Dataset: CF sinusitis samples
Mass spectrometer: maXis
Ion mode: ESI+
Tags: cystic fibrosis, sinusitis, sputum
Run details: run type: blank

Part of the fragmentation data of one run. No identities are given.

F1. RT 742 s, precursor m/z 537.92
No. peak_mz height
1 200.96 9999
2 129.99 7631
3 158.96 5507
4 265.97 4570
5 197.98 4409
6 226.96 3510
7 286.31 3142
8 131.00 2367
9 537.63 2285
10 244.13 2245
11 193.05 2204
12 469.33 2204
13 244.99 2163
14 294.16 2163
15 50.52 2081
16 295.19 2041
17 451.51 2041
18 281.29 1999
19 299.10 1999
20 366.91 1919
21 479.56 1877
22 90.98 1837

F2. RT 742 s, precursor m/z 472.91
No. peak_mz height
1 135.01 9999
2 197.98 3625
3 156.07 3352
4 471.33 3186
5 200.96 3132
6 226.95 3022
7 136.00 2856
8 322.89 2856
9 136.94 2802
10 429.24 2802
11 198.96 2746
12 204.06 2527
13 243.95 2527
14 270.99 2472
15 337.09 2252
16 356.16 2142
17 129.99 1977
18 403.32 1977
19 200.99 1922
20 254.91 1867
21 156.09 1703
22 304.23 1208

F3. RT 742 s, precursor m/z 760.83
No. peak_mz height
1 226.95 9999
2 184.08 8193
3 284.92 7607
4 362.93 6977
5 420.91 5805
6 352.91 5610
7 336.93 3610
8 488.90 3122
9 421.90 3025
10 439.22 3025
11 578.83 3025
12 430.92 2878
13 612.89 2780
14 758.43 2780
15 242.93 2732
16 216.93 2683
17 610.92 2683
18 758.95 2683
19 421.00 2634
20 537.90 2634
21 381.31 2536
22 294.94 2488

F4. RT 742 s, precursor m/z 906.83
No. peak_mz height
1 362.93 9999
2 430.92 9184
3 226.95 9125
4 566.89 5693
5 498.90 4543
6 431.93 1846
7 634.88 1846
8 270.98 1687
9 431.92 1647
10 242.93 1567
11 294.94 1488
12 499.92 1449
13 606.99 1369
14 308.02 1290
15 432.93 1290
16 634.95 1250
17 902.12 1250
18 227.97 1230
19 622.33 1210
20 265.97 1190
21 158.97 1150
22 434.91 1150

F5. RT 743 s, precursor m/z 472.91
No. peak_mz height
1 200.96 9999
2 136.00 5590
3 197.07 4253
4 173.12 4094
5 470.30 4016
6 399.11 3938
7 158.97 3857
8 381.86 3857
9 309.91 3542
10 130.99 3464
11 135.00 3464
12 365.09 3464
13 230.94 3386
14 312.87 3308
15 266.90 3149
16 215.13 2993
17 297.08 2993
18 201.05 2912
19 471.34 2912
20 132.99 2834
21 473.28 2834
22 470.26 2597

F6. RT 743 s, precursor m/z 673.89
No. peak_mz height
1 265.97 9999
2 226.95 8417
3 200.95 7314
4 294.93 3271
5 268.95 2719
6 283.10 2683
7 320.22 2610
8 158.97 2500
9 330.26 2390
10 197.98 2242
11 278.17 2132
12 366.17 2132
13 362.92 2059
14 446.93 2059
15 624.84 1985
16 200.98 1911
17 464.92 1911
18 387.24 1875
19 401.92 1875
20 670.38 1875
21 135.01 1838
22 243.94 1802

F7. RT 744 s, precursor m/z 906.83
No. peak_mz height
1 430.92 9999
2 362.93 8197
3 226.96 6845
4 498.91 5839
5 634.89 2536
6 566.89 2042
7 431.92 1787
8 432.92 1637
9 200.95 1291
10 723.27 1036
11 499.90 1006
12 242.92 961
13 716.78 856
14 358.86 841
15 363.91 810
16 158.96 781
17 106.95 766
18 270.98 751
19 762.74 751
20 838.84 751
21 605.90 735
22 492.40 721

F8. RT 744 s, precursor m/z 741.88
No. peak_mz height
1 226.96 9999
2 336.93 3972
3 265.96 3508
4 362.93 2680
5 404.92 2459
6 200.95 2439
7 158.96 1693
8 676.62 1593
9 215.07 1472
10 739.70 1391
11 446.90 1330
12 434.95 1290
13 135.01 1271
14 146.98 1271
15 320.87 1210
16 430.92 1189
17 381.59 1169
18 150.12 1089
19 271.09 1089
20 277.14 1089
21 413.26 1089
22 174.95 1069

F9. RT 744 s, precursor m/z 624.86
No. peak_mz height
1 226.95 9999
2 216.93 6274
3 200.95 5820
4 158.96 3908
5 136.11 3274
6 135.00 3091
7 559.52 3000
8 405.89 2954
9 466.52 2680
10 218.92 2636
11 339.35 2590
12 622.04 2500
13 288.89 2455
14 624.63 2455
15 540.02 2318
16 150.11 2273
17 325.15 2273
18 352.90 2273
19 140.96 2228
20 285.92 2228
21 485.38 2228
22 268.94 2181

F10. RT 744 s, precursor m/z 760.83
No. peak_mz height
1 226.95 9999
2 184.08 5424
3 158.96 4165
4 420.89 2727
5 437.89 1877
6 566.90 1788
7 337.95 1671
8 684.82 1671
9 760.46 1671
10 285.09 1642
11 431.14 1642
12 431.92 1612
13 758.93 1612
14 150.13 1583
15 200.95 1583
16 352.90 1583
17 488.86 1583
18 758.56 1583
19 283.94 1554
20 379.12 1525
21 667.89 1525
22 675.65 1525

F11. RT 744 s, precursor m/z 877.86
No. peak_mz height
1 226.95 9999
2 404.92 6435
3 158.97 4030
4 469.93 3913
5 265.97 3838
6 200.95 3642
7 401.94 3410
8 336.93 3332
9 430.91 3293
10 294.95 2790
11 472.91 2636
12 488.83 2636
13 107.09 2480
14 443.95 2480
15 364.97 2325
16 90.98 2170
17 471.93 2093
18 540.97 2093
19 567.90 2093
20 216.20 1976
21 470.00 1976
22 557.91 1976

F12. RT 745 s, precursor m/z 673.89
No. peak_mz height
1 265.97 9999
2 226.95 7870
3 200.96 6093
4 336.93 5112
5 158.96 3903
6 472.89 2158
7 294.93 1936
8 420.88 1904
9 511.92 1745
10 298.92 1714
11 135.00 1682
12 313.15 1650
13 90.98 1618
14 129.98 1618
15 337.93 1618
16 498.88 1618
17 201.96 1587
18 449.29 1587
19 574.84 1587
20 266.97 1555
21 546.36 1555
22 626.35 1555

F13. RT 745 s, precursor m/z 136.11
No. peak_mz height
1 121.09 9999
2 120.08 5820
3 136.11 3195
4 134.10 1789
5 106.07 1415
6 93.06 489
7 104.06 489
8 131.74 466
9 122.09 459
10 92.05 443
11 103.06 382
12 120.04 359
13 107.07 352
14 119.07 352
15 119.14 336
16 91.05 329
17 122.78 313
18 123.02 306

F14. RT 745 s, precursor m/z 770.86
No. peak_mz height
1 226.95 9999
2 362.93 6406
3 430.92 4377
4 294.94 2323
5 158.97 1626
6 498.90 1052
7 702.86 904
8 444.94 831
9 106.95 819
10 420.89 807
11 739.74 758
12 474.95 709
13 227.95 697
14 295.94 697
15 414.26 697
16 415.28 697
17 412.13 685
18 532.91 685
19 768.55 685
20 646.76 673
21 767.49 660
22 279.15 648

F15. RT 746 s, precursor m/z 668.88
No. peak_mz height
1 226.95 9999
2 158.97 2483
3 362.93 2096
4 498.91 1981
5 363.93 1913
6 200.96 1754
7 270.99 1389
8 401.93 1389
9 309.20 1367
10 129.99 1299
11 660.87 1299
12 336.93 1276
13 397.23 1276
14 566.90 1276
15 665.39 1252
16 474.89 1230
17 582.83 1230
18 530.85 1207
19 634.93 1207
20 230.97 1185
21 311.29 1185
22 464.87 1185

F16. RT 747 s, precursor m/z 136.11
No. peak_mz height
1 121.09 9999
2 120.08 5981
3 136.11 3620
4 134.10 2313
5 106.07 1704
6 107.07 1141
7 122.10 959
8 119.07 895
9 96.09 578
10 94.06 523
11 47.33 499
12 95.07 491
13 117.07 452
14 108.04 428
15 92.06 396
16 95.09 388
17 118.07 388
18 117.05 380
19 120.89 380
20 124.07 380
21 103.06 372
22 93.05 333

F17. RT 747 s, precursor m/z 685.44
No. peak_mz height
1 685.44 9999
2 362.93 3930
3 226.95 3618
4 265.97 3540
5 261.06 2529
6 619.54 2296
7 298.93 2257
8 266.97 2179
9 459.20 2179
10 217.12 2101
11 472.90 2101
12 603.20 2024
13 200.95 1985
14 492.55 1985
15 682.22 1985
16 172.12 1907
17 639.82 1867
18 625.83 1828
19 193.06 1750
20 301.22 1750
21 425.14 1750
22 683.44 1750

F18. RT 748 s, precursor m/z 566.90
No. peak_mz height
1 226.95 9999
2 158.97 4182
3 227.95 1138
4 254.28 950
5 362.93 937
6 282.31 710
7 294.95 604
8 90.98 396
9 226.92 396
10 282.28 377
11 251.13 359
12 563.86 352
13 371.02 340
14 566.65 327
15 118.01 308
16 482.26 308
17 318.95 302
18 366.94 302

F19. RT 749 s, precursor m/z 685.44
No. peak_mz height
1 685.45 9999
2 226.95 6552
3 683.44 2522
4 683.65 2430
5 150.94 2276
6 352.93 1908
7 488.82 1908
8 200.95 1877
9 175.03 1846
10 265.97 1815
11 366.91 1815
12 362.93 1754
13 466.84 1692
14 496.27 1631
15 160.97 1538
16 430.92 1507
17 683.19 1446
18 319.34 1384
19 423.24 1384
20 570.85 1384
21 648.87 1384
22 685.56 1384

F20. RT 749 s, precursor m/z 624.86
No. peak_mz height
1 226.95 9999
2 158.96 7187
3 216.93 5493
4 298.92 4419
5 434.89 3615
6 336.93 2946
7 434.94 2946
8 235.13 2903
9 502.89 2812
10 622.44 2812
11 200.96 2768
12 254.11 2722
13 162.94 2634
14 228.96 2544
15 464.38 2544
16 218.92 2411
17 580.88 2411
18 129.99 2365
19 420.85 2365
20 442.88 2276
21 404.92 2187
22 160.97 2098

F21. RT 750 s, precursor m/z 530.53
No. peak_mz height
1 530.54 9999
2 158.97 7162
3 226.95 5869
4 352.91 3481
5 528.29 3481
6 329.25 3383
7 329.16 2986
8 280.91 2934
9 122.98 2785
10 323.15 2588
11 527.64 2588
12 394.25 2438
13 193.08 2387
14 423.05 2289
15 150.98 2189
16 430.92 2140
17 294.94 2090
18 459.38 2090
19 486.31 2090
20 343.26 1990
21 465.35 1990
22 434.91 1940

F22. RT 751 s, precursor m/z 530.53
No. peak_mz height
1 530.53 9999
2 226.95 8412
3 158.96 5629
4 395.31 3662
5 132.98 3442
6 243.94 3388
7 483.38 3388
8 326.90 3169
9 140.96 3115
10 325.10 3005
11 193.09 2951
12 293.07 2895
13 290.91 2842
14 217.93 2788
15 327.90 2788
16 530.43 2788
17 308.87 2732
18 510.79 2678
19 327.16 2568
20 322.88 2514
21 362.93 2458
22 200.96 2350

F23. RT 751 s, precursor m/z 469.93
No. peak_mz height
1 158.96 9999
2 129.99 7997
3 200.95 7143
4 197.97 5141
5 265.97 4357
6 330.89 3786
7 287.93 3427
8 213.84 3071
9 132.98 3000
10 182.89 2856
11 284.88 2856
12 313.93 2856
13 266.97 2715
14 315.16 2715
15 428.06 2715
16 230.06 2571
17 352.86 2571
18 468.29 2285
19 410.26 2214
20 323.12 2142
21 161.07 1643
22 153.03 1357

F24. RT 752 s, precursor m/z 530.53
No. peak_mz height
1 530.53 9999
2 226.95 6088
3 158.97 4091
4 243.95 3227
5 135.00 3137
6 107.97 3000
7 227.96 2910
8 325.29 2817
9 130.00 2773
10 228.96 2727
11 140.97 2680
12 108.95 2409
13 242.00 2409
14 357.16 2318
15 352.90 2273
16 230.93 2181
17 258.99 2181
18 284.64 2136
19 366.91 2091
20 372.89 2046
21 408.89 1999
22 189.09 1954

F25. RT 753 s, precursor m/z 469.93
No. peak_mz height
1 129.99 9999
2 158.97 8090
3 197.98 6410
4 200.95 5952
5 197.08 5039
6 247.13 4350
7 467.80 4274
8 267.06 4121
9 386.18 4121
10 253.05 3816
11 226.95 3664
12 467.31 3664
13 152.04 3510
14 268.95 3130
15 165.09 2976
16 265.97 2900
17 161.23 2749
18 400.22 2749
19 448.85 1985
20 454.81 1755
21 199.60 1450
22 164.09 458

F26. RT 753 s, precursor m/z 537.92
No. peak_mz height
1 200.95 9999
2 197.98 7055
3 129.99 6337
4 158.96 4553
5 366.92 3215
6 148.00 2903
7 231.93 2856
8 237.11 2812
9 282.31 2678
10 265.96 2634
11 230.93 2500
12 265.98 2455
13 113.13 2411
14 469.30 2411
15 135.01 2276
16 233.12 2098
17 482.53 2098
18 242.93 2053
19 185.06 2009
20 266.96 1964
21 370.88 1964
22 538.31 1964

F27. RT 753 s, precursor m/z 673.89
No. peak_mz height
1 226.96 9999
2 265.97 8153
3 404.92 7211
4 336.93 5336
5 200.95 3606
6 401.94 3108
7 472.91 2580
8 294.94 2551
9 158.96 2405
10 362.93 2287
11 670.61 2229
12 381.32 1759
13 671.62 1759
14 363.94 1730
15 150.13 1700
16 548.82 1642
17 624.87 1642
18 197.99 1525
19 421.84 1525
20 449.95 1525
21 524.56 1437
22 330.98 1407

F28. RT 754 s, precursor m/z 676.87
No. peak_mz height
1 336.93 9999
2 472.90 7489
3 226.95 5908
4 265.97 5214
5 200.95 5117
6 270.98 4951
7 362.93 3200
8 404.92 3169
9 406.96 2805
10 537.92 2344
11 498.91 2278
12 158.97 2145
13 540.89 2145
14 430.91 2079
15 257.12 1980
16 469.93 1848
17 645.40 1848
18 293.14 1815
19 197.97 1749
20 172.38 1716
21 629.24 1683
22 674.89 1683

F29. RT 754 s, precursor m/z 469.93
No. peak_mz height
1 129.99 9999
2 131.00 7021
3 181.09 5458
4 162.06 5390
5 135.01 4963
6 200.95 4680
7 116.05 4255
8 265.98 4255
9 352.87 3759
10 90.98 3618
11 266.88 3618
12 401.13 3474
13 467.33 3474
14 307.17 3332
15 198.24 3120
16 262.95 2907
17 450.15 2907
18 429.19 2411
19 157.08 2127
20 470.33 2127
21 409.21 1986
22 370.87 1915

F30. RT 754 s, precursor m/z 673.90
No. peak_mz height
1 226.95 9999
2 200.95 9179
3 336.93 6894
4 265.97 4821
5 266.96 2392
6 405.98 2357
7 375.89 2322
8 158.97 2285
9 129.99 2179
10 398.88 2179
11 135.00 2142
12 268.97 2142
13 352.90 2107
14 671.15 1999
15 446.89 1893
16 333.96 1857
17 404.92 1857
18 673.53 1857
19 164.14 1714
20 335.01 1714
21 472.91 1643
22 379.90 1608

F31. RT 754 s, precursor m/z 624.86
No. peak_mz height
1 226.95 9999
2 216.93 6884
3 158.97 3027
4 149.03 2939
5 430.91 2939
6 310.34 2895
7 311.29 2895
8 121.06 2851
9 177.09 2807
10 218.92 2719
11 285.11 2676
12 284.30 2588
13 350.03 2500
14 413.86 2456
15 329.21 2280
16 557.32 2280
17 243.14 2192
18 622.03 2192
19 289.15 2106
20 174.94 2062
21 217.93 2062
22 200.96 1974

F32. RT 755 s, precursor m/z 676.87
No. peak_mz height
1 404.92 9999
2 336.93 6752
3 226.95 5756
4 270.98 5141
5 472.90 4502
6 474.94 4143
7 158.96 2480
8 362.95 2174
9 402.95 1994
10 265.97 1943
11 401.95 1791
12 200.95 1637
13 336.97 1586
14 407.95 1586
15 271.98 1560
16 430.91 1509
17 660.89 1509
18 337.95 1483
19 621.85 1483
20 129.99 1457
21 301.14 1457
22 479.11 1432

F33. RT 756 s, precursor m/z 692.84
No. peak_mz height
1 226.95 9999
2 216.93 4030
3 158.96 3730
4 218.92 3171
5 226.88 2649
6 422.91 2239
7 147.00 2201
8 352.90 2126
9 185.11 2090
10 284.91 2090
11 286.96 2090
12 298.92 2090
13 420.89 2052
14 692.51 2052
15 592.87 2015
16 135.00 1977
17 304.98 1940
18 680.86 1940
19 453.17 1903
20 189.14 1865
21 354.91 1828
22 548.94 1828

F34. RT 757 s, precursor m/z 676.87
No. peak_mz height
1 200.96 9999
2 226.95 6332
3 336.93 5629
4 265.96 5073
5 158.97 3960
6 129.99 3901
7 270.99 2610
8 404.91 2317
9 498.90 1847
10 362.89 1817
11 270.95 1730
12 312.88 1730
13 244.93 1671
14 197.98 1642
15 356.88 1642
16 660.92 1642
17 337.94 1612
18 414.28 1612
19 600.26 1612
20 135.00 1583
21 160.97 1554
22 167.08 1554

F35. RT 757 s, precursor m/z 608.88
No. peak_mz height
1 200.95 9999
2 336.93 7592
3 404.92 4843
4 265.97 4423
5 226.95 2671
6 337.93 2671
7 401.94 2671
8 158.97 2278
9 472.91 2173
10 586.93 2015
11 270.98 1885
12 203.07 1675
13 446.90 1597
14 251.13 1571
15 338.95 1571
16 239.97 1544
17 243.94 1544
18 420.90 1492
19 339.04 1413
20 265.11 1388
21 606.70 1388
22 283.01 1361

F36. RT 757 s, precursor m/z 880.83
No. peak_mz height
1 226.95 9999
2 265.97 2929
3 608.89 2121
4 744.33 1919
5 741.88 1894
6 537.93 1793
7 398.89 1767
8 469.93 1767
9 605.91 1717
10 381.30 1692
11 609.89 1642
12 242.93 1566
13 804.80 1540
14 420.90 1465
15 809.84 1389
16 676.85 1363
17 746.89 1363
18 747.85 1363
19 294.94 1313
20 472.93 1288
21 474.94 1237
22 678.92 1237

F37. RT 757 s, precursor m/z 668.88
No. peak_mz height
1 226.95 9999
2 158.97 5468
3 566.90 3589
4 430.92 3449
5 362.93 3379
6 531.53 3134
7 500.93 2439
8 258.92 2334
9 338.94 2230
10 530.54 2230
11 163.14 2195
12 230.98 2091
13 364.92 2055
14 540.89 1986
15 197.97 1950
16 634.90 1916
17 361.07 1881
18 447.93 1811
19 338.96 1777
20 533.21 1742
21 282.31 1708
22 464.91 1708

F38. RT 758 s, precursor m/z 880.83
No. peak_mz height
1 472.91 9999
2 608.88 6518
3 741.88 5854
4 226.95 5746
5 404.91 5082
6 610.92 5082
7 158.97 4973
8 498.91 4089
9 673.90 4033
10 676.86 3923
11 812.83 3425
12 371.18 3369
13 217.11 3315
14 294.94 3259
15 401.94 3149
16 792.31 3149
17 373.20 3093
18 770.87 3093
19 362.94 2927
20 373.28 2927
21 474.94 2927
22 270.97 2873

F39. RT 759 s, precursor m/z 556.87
No. peak_mz height
1 226.95 9999
2 509.54 5717
3 158.96 5307
4 200.96 4567
5 298.93 3908
6 510.57 3457
7 216.92 3374
8 434.89 3003
9 227.96 2634
10 216.95 2593
11 554.88 2551
12 511.58 2510
13 337.11 2386
14 495.43 2386
15 301.67 2346
16 353.14 2304
17 181.11 2263
18 240.92 2181
19 276.94 2181
20 455.82 2181
21 312.88 2098
22 380.86 2016

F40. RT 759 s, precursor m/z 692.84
No. peak_mz height
1 226.95 9999
2 420.88 4506
3 158.96 4196
4 352.90 3303
5 422.89 3178
6 430.92 2932
7 472.90 2130
8 197.98 2068
9 556.86 1914
10 418.94 1852
11 294.96 1759
12 488.88 1728
13 281.96 1666
14 608.91 1666
15 670.89 1636
16 689.52 1636
17 351.08 1512
18 159.97 1482
19 689.62 1482
20 294.93 1389
21 421.90 1389
22 447.90 1389

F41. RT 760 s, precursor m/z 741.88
No. peak_mz height
1 226.96 9999
2 404.92 9618
3 158.97 7192
4 265.96 6469
5 336.93 6425
6 498.91 4467
7 197.97 3786
8 200.95 3659
9 362.93 3659
10 515.91 3022
11 381.31 2893
12 129.99 2807
13 145.99 2807
14 375.94 2766
15 635.92 2553
16 401.93 2510
17 228.96 2425
18 382.31 2383
19 596.90 2383
20 402.96 2340
21 709.93 2340
22 739.61 2297

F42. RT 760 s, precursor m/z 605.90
No. peak_mz height
1 226.95 9999
2 200.96 8993
3 265.97 7397
4 158.96 7065
5 336.93 3755
6 333.96 2268
7 197.98 2230
8 503.27 2230
9 603.27 2230
10 129.99 2193
11 311.06 2156
12 198.97 2044
13 213.08 2044
14 253.10 2044
15 474.89 1933
16 385.32 1896
17 284.30 1859
18 362.93 1859
19 518.39 1859
20 435.89 1821
21 606.27 1821
22 371.16 1784

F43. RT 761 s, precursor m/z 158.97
No. peak_mz height
1 145.08 9999
2 128.05 4245
3 157.09 3835
4 159.09 3698
5 146.09 3630
6 144.08 3220
7 115.05 3152
8 131.07 2944

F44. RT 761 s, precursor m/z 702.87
No. peak_mz height
1 226.95 9999
2 362.93 2746
3 430.92 1494
4 158.97 851
5 294.94 643
6 295.94 527
7 566.87 370
8 656.84 360
9 401.16 345
10 194.11 329
11 228.96 324
12 227.96 319
13 566.95 314
14 265.98 304

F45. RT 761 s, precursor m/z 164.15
No. peak_mz height
1 135.10 9999
2 134.10 8500
3 149.12 2942
4 120.08 2333
5 136.11 1723
6 164.14 1307
7 122.08 1129
8 150.13 981
9 148.12 936
10 137.11 921
11 162.13 921
12 124.09 876
13 146.10 862
14 121.09 803
15 108.08 787
16 118.06 787
17 133.07 728
18 132.08 654
19 133.09 609
20 107.07 579
21 135.08 475
22 106.07 342

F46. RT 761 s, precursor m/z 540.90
No. peak_mz height
1 200.95 9999
2 129.99 3476
3 135.00 3215
4 226.95 2214
5 268.15 2095
6 252.98 1809
7 541.12 1761
8 286.33 1643
9 140.96 1595
10 272.93 1428
11 297.04 1405
12 136.01 1380
13 159.97 1380
14 243.94 1380
15 501.35 1380
16 267.98 1357
17 158.96 1285
18 174.95 1238
19 203.30 1190
20 431.93 1190
21 240.26 1119
22 291.11 1047

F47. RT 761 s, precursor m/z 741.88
No. peak_mz height
1 226.96 9999
2 336.93 8886
3 265.97 7973
4 158.96 5000
5 200.95 4509
6 129.99 3659
7 381.30 3496
8 718.87 3496
9 294.94 3039
10 266.96 2778
11 404.92 2124
12 610.90 2059
13 472.90 2026
14 237.12 1929
15 382.31 1863
16 401.94 1863
17 266.99 1797
18 362.93 1699
19 369.92 1699
20 738.80 1699
21 410.89 1666
22 498.92 1666

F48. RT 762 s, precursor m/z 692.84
No. peak_mz height
1 226.95 9999
2 216.93 6913
3 158.97 5703
4 200.96 4597
5 352.90 4025
6 362.93 3488
7 336.93 3154
8 265.96 2617
9 430.90 2147
10 242.93 2114
11 375.96 2114
12 303.04 2013
13 189.14 1980
14 314.89 1980
15 404.92 1980
16 235.13 1946
17 129.99 1913
18 690.44 1913
19 243.95 1878
20 448.97 1878
21 162.94 1811
22 218.94 1778

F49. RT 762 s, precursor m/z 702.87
No. peak_mz height
1 226.95 9999
2 362.93 2761
3 294.94 1538
4 158.96 1022
5 430.92 879
6 498.90 486
7 227.96 437
8 437.20 354
9 431.92 329

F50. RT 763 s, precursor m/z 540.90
No. peak_mz height
1 200.95 9999
2 158.96 3618
3 226.95 3381
4 135.01 3322
5 129.98 2235
6 538.60 2176
7 240.93 1999
8 489.29 1999
9 131.00 1882
10 268.97 1617
11 368.13 1617
12 160.98 1529
13 339.17 1500
14 197.97 1442
15 201.95 1442
16 265.96 1442
17 482.54 1442
18 198.98 1382
19 150.13 1352
20 254.28 1352
21 540.82 1323
22 291.89 1294

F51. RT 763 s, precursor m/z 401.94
No. peak_mz height
1 129.99 9999
2 283.27 6987
3 158.97 6860
4 136.11 4614
5 226.95 3845
6 315.19 3589
7 307.11 3269
8 284.27 3205
9 197.98 3142
10 151.03 2949
11 172.13 2243
12 267.12 2243
13 274.14 1859
14 399.32 1859
15 132.98 1666
16 265.97 449
17 312.76 384

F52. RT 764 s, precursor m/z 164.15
No. peak_mz height
1 135.11 9999
2 134.10 8476
3 120.08 3364
4 149.12 2983
5 164.14 2968
6 148.11 1734
7 121.09 1461
8 147.10 1446
9 107.06 1096
10 122.08 1050
11 93.07 959
12 133.12 944
13 138.12 913
14 91.05 867
15 134.81 792
16 136.11 761
17 162.13 746
18 119.07 731
19 122.10 731
20 150.13 700
21 139.07 685
22 146.09 654

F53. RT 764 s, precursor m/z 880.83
No. peak_mz height
1 226.95 9999
2 472.91 9335
3 469.93 5468
4 540.90 4843
5 430.92 3867
6 362.93 3320
7 404.92 3281
8 336.93 3203
9 431.24 3008
10 540.90 2929
11 135.01 2851
12 269.99 2773
13 542.94 2773
14 577.96 2734
15 566.89 2656
16 606.93 2656
17 412.94 2617
18 405.92 2578
19 217.10 2539
20 648.78 2461
21 734.89 2461
22 227.96 2304

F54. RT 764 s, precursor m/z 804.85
No. peak_mz height
1 226.95 9999
2 532.86 4538
3 430.92 3745
4 498.91 3083
5 634.88 3083
6 295.94 2995
7 362.94 2995
8 600.89 2820
9 548.61 2776
10 530.85 2644
11 586.85 2600
12 137.11 2556
13 158.97 2556
14 757.92 2556
15 730.27 2512
16 621.86 2423
17 216.92 2335
18 465.22 2335
19 532.92 2335
20 536.92 2291
21 249.16 2246
22 432.92 2246

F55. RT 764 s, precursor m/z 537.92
No. peak_mz height
1 197.97 9999
2 200.96 7865
3 226.96 6406
4 282.28 5922
5 129.99 5580
6 158.97 4272
7 262.92 3835
8 399.22 3591
9 230.93 2961
10 197.89 2766
11 537.57 2766
12 319.14 2717
13 226.32 2622
14 218.92 2573
15 135.00 2524
16 536.11 2524
17 351.22 2475
18 241.04 2379
19 199.00 2330
20 211.10 2330
21 536.33 2330
22 336.96 2281

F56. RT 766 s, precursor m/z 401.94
No. peak_mz height
1 129.99 9999
2 283.27 5341
3 226.95 2307
4 255.13 2267
5 282.25 2146
6 400.20 2106
7 387.25 1943
8 209.09 1903
9 158.97 1863
10 284.27 1781
11 113.10 1620
12 340.35 1335
13 359.17 1255
14 131.98 1214
15 284.23 769
16 312.21 688

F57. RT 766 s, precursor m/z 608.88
No. peak_mz height
1 200.95 9999
2 265.96 9867
3 336.93 8910
4 404.92 8608
5 226.96 7651
6 270.98 4565
7 430.93 3957
8 294.94 3740
9 404.03 3044
10 338.95 2827
11 474.94 2783
12 135.00 2610
13 363.92 2610
14 158.96 2566
15 268.94 2478
16 356.87 2478
17 266.96 2435
18 362.93 2435
19 159.97 2304
20 197.98 2217
21 310.32 2217
22 337.02 2217

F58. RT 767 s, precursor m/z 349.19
No. peak_mz height
1 349.19 9999
2 193.11 1732
3 144.00 1648
4 193.09 1537
5 142.95 1481
6 280.10 1452
7 347.19 1257
8 234.07 1229
9 349.23 1201
10 135.11 866
11 339.39 838
12 349.41 559
13 349.55 391
14 171.87 307

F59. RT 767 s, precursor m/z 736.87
No. peak_mz height
1 430.91 9999
2 226.95 9804
3 158.96 8066
4 362.93 7807
5 498.91 5805
6 601.93 4646
7 228.13 4516
8 294.94 4257
9 374.97 3935
10 399.03 3935
11 310.93 3806
12 472.92 3742
13 398.90 3676
14 424.92 3676
15 530.00 3676
16 569.96 3676
17 242.93 3613
18 200.96 3484
19 243.94 3484
20 430.99 3484
21 163.07 3354
22 634.89 3354

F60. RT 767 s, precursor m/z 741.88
No. peak_mz height
1 226.95 9999
2 336.93 7211
3 158.96 4101
4 265.96 3913
5 200.95 3886
6 362.93 2494
7 401.94 2306
8 270.98 2064
9 333.95 2037
10 739.82 1795
11 571.85 1743
12 674.80 1662
13 150.13 1609
14 135.00 1555
15 472.92 1474
16 381.30 1448
17 404.92 1421
18 231.06 1367
19 521.18 1340
20 243.94 1313
21 582.86 1313
22 637.96 1286
